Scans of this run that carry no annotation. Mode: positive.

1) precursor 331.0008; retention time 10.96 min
98.9845:17 268.2633:15 269.2666:100 270.2697:10

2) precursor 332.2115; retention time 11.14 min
98.9845:25 260.8746:9 268.2633:11 269.2666:29 270.2697:100 271.2725:10 304.8643:12 332.2121:39

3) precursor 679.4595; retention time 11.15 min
66.7351:10 679.4604:100

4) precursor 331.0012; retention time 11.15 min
98.9846:14 268.2634:14 269.2666:100 270.2697:10

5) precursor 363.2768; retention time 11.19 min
253.0747:5 266.2476:71 267.2505:6 297.0643:15 302.2243:100 303.2279:7 336.8020:6

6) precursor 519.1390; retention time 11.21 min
73.0475:10 91.0579:24 149.0448:13 167.0552:50 281.0506:12 299.0615:100 300.0633:11 344.9753:23 345.9776:4 359.0298:5

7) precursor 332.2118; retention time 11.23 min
98.9845:24 260.8749:10 268.2632:11 269.2667:28 270.2698:100 271.2722:10 304.8644:13 332.2124:41

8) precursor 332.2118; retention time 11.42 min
98.9846:28 260.8746:11 268.2634:11 269.2668:27 270.2698:100 271.2727:9 304.8644:14 332.2124:47

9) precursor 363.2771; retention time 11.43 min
266.2478:64 297.0636:20 302.2244:100 336.8042:9

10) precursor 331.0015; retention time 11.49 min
98.9846:15 268.2634:15 269.2667:100 270.2698:11

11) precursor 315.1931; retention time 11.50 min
174.9395:4 176.8680:8 238.8677:12 254.2121:30 254.2482:26 256.8788:100 257.8803:13 269.2668:18 282.8580:20 300.8685:77 301.8700:14 302.8675:5

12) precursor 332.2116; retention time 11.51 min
98.9846:26 260.8749:11 268.2635:12 269.2668:27 270.2699:100 271.2727:10 303.8673:5 304.8645:14 332.2124:48

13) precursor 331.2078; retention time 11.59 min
98.9846:18 268.2634:15 269.2667:100 270.2697:13 302.8666:4 331.2089:28

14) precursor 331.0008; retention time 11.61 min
98.9845:15 268.2634:14 269.2666:100 270.2697:11

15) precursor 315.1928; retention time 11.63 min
172.9428:5 174.9395:5 176.8682:8 238.8683:14 254.2118:35 254.2480:30 256.8788:100 257.8802:16 269.2662:19 282.8579:26 300.8684:88 301.0012:6 301.8695:15 302.8673:7

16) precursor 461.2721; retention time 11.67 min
89.0601:2 189.8696:1 198.1018:2 340.7980:3 352.7964:3 359.0284:12 366.7775:2 371.2389:3 381.1964:8 382.2027:2 383.2932:2 389.2491:3 461.2705:100

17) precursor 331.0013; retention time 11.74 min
98.9845:18 268.2632:15 269.2665:100 270.2697:11

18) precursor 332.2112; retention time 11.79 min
98.9846:29 259.8779:5 260.8749:12 268.2634:13 269.2667:28 270.2698:100 271.2724:9 303.8679:5 304.8641:16 332.2123:52

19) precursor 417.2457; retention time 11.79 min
59.0500:2 69.0704:3 111.1172:4 149.0231:2 293.1410:2 316.8099:2 337.1732:2 355.1820:3 371.2390:4 417.2461:100

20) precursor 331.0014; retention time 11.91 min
98.9845:20 268.2632:15 269.2666:100 270.2696:11

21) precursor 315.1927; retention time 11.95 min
172.9424:6 174.9396:6 176.8676:7 238.8682:17 254.2116:34 254.2479:29 256.8787:100 257.8803:17 258.8779:4 269.2664:20 282.8579:28 283.8600:5 300.8685:90 301.0013:5 301.8700:14 302.8677:8

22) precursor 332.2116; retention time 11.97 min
98.9845:31 259.8774:5 260.8746:13 268.2632:11 269.2666:28 270.2697:100 271.2724:10 286.8536:4 303.8671:5 304.8645:15 332.2122:57

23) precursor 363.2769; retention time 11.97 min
266.2477:68 297.0649:19 302.2241:100 303.2262:7 336.8027:9

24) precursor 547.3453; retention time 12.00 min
89.0603:3 184.0737:2 269.2086:3 271.7422:2 325.1172:2 387.1169:2 547.3460:100

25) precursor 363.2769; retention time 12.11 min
266.2477:70 297.0640:18 302.2244:100 303.2281:10 336.8040:10

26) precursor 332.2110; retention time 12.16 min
98.9845:31 259.8781:5 260.8748:14 268.2632:11 269.2665:29 270.2697:100 271.2726:9 286.8542:5 303.8678:7 304.8646:17 332.2121:60

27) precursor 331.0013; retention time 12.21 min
98.9845:19 268.2633:15 269.2666:100 270.2696:11 302.8668:4

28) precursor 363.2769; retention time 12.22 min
261.9455:9 266.2476:69 279.0541:6 297.0641:19 302.2241:100 303.2272:7 336.8020:9

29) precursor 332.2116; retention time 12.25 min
98.9845:33 259.8771:5 260.8748:15 268.2634:11 269.2667:28 270.2698:100 271.2726:10 286.8546:5 303.8676:6 304.8647:17 332.2124:58

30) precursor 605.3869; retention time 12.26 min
66.0003:2 320.7997:2 573.1406:2 591.9797:3 605.3858:100

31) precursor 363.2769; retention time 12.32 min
266.2478:73 297.0643:25 302.2243:100 336.8031:10

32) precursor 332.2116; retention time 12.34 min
91.0547:4 98.9846:35 259.8771:4 260.8749:16 268.2631:12 269.2668:28 270.2698:100 271.2723:9 286.8535:4 303.8678:6 304.8646:16 332.2124:60

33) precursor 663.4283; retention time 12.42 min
53.9179:1 193.8036:2 334.7228:3 663.4293:100

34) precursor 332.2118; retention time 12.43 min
91.0546:4 98.9846:36 240.2684:5 259.8773:6 260.8746:17 268.2633:12 269.2667:27 270.2698:100 271.2728:9 286.8532:4 303.8676:7 304.8646:20 332.2123:60

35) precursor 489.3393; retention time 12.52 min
65.9635:2 113.0194:2 127.1327:2 147.8518:2 178.0467:3 264.0402:5 271.1758:2 362.7835:5 489.3437:100

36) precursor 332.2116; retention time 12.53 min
91.0546:5 98.9845:36 240.2686:4 259.8778:5 260.8746:14 268.2632:11 269.2667:29 270.2697:100 271.2723:10 286.8536:5 303.8672:6 304.8642:19 332.2123:60

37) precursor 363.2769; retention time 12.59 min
253.0745:7 266.2475:88 267.2511:4 297.0651:21 302.2241:100 336.8019:12

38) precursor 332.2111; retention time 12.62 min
98.9846:33 259.8783:5 260.8746:15 268.2636:10 269.2667:26 270.2698:100 271.2729:10 286.8535:5 303.8667:6 304.8646:19 332.2125:61

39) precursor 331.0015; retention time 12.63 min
98.9845:21 268.2632:14 269.2665:100 270.2697:10 302.8668:4

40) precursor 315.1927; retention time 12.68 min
172.9422:6 174.9387:6 176.8680:8 238.8681:15 254.2117:36 254.2478:26 256.8788:100 257.8802:12 269.2670:14 282.8578:23 283.8595:5 300.8686:92 301.0007:5 301.8704:15 302.8666:9

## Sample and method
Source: Bathymodiolus childressi
Acquired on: Q Exactive
Preparation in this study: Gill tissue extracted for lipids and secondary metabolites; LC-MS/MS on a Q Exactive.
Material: gill tissue
Data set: Bathymodiolus comp
Tags: metabolomics
